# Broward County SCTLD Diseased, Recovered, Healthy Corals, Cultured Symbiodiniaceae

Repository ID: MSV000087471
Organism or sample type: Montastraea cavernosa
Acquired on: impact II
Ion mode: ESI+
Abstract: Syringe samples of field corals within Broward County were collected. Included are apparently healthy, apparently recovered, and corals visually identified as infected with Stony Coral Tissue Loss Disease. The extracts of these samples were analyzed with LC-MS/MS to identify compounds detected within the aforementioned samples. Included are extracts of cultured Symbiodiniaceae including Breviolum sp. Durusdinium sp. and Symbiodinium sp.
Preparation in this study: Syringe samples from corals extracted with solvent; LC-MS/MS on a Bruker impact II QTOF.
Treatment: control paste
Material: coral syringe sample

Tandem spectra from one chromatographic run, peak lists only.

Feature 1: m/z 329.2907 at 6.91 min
81.070;5
154.159;43
242.212;20
329.291;100

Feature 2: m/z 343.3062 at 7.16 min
81.070;5
130.122;12
154.159;50
256.228;17
343.306;100

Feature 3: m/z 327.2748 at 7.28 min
71.061;6
128.107;5
152.144;27
170.154;23
327.275;100

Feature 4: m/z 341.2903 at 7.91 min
102.092;3
152.143;34
170.154;23
341.290;100

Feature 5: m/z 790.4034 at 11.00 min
331.130;58
387.192;100
404.219;11

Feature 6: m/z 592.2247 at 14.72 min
82.065;7
100.075;5
138.128;14
155.010;11
278.284;20
592.225;100

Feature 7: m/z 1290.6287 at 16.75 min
637.304;100
654.331;20
1273.604;8
1290.629;32

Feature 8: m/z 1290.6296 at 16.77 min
637.305;100
654.331;21
659.289;5
974.956;4
1273.600;7
1290.628;35

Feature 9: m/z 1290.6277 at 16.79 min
637.304;100
654.330;24
975.459;5
1273.602;8
1290.629;34

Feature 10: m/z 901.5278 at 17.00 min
81.070;4
245.225;4
262.253;71
280.264;21
322.991;14
366.036;12
500.483;50
518.493;61
901.532;100

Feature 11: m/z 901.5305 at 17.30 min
81.070;5
262.253;75
280.263;17
500.483;51
518.494;60
901.529;100

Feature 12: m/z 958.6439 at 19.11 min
223.052;10
271.206;14
279.115;20
335.177;16
453.123;9
509.186;32
565.248;11
621.310;100
958.642;8

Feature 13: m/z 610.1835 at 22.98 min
73.047;94
147.065;51
149.045;36
221.084;68
267.000;50
281.051;48
285.010;42
299.062;34
355.070;100
610.184;70
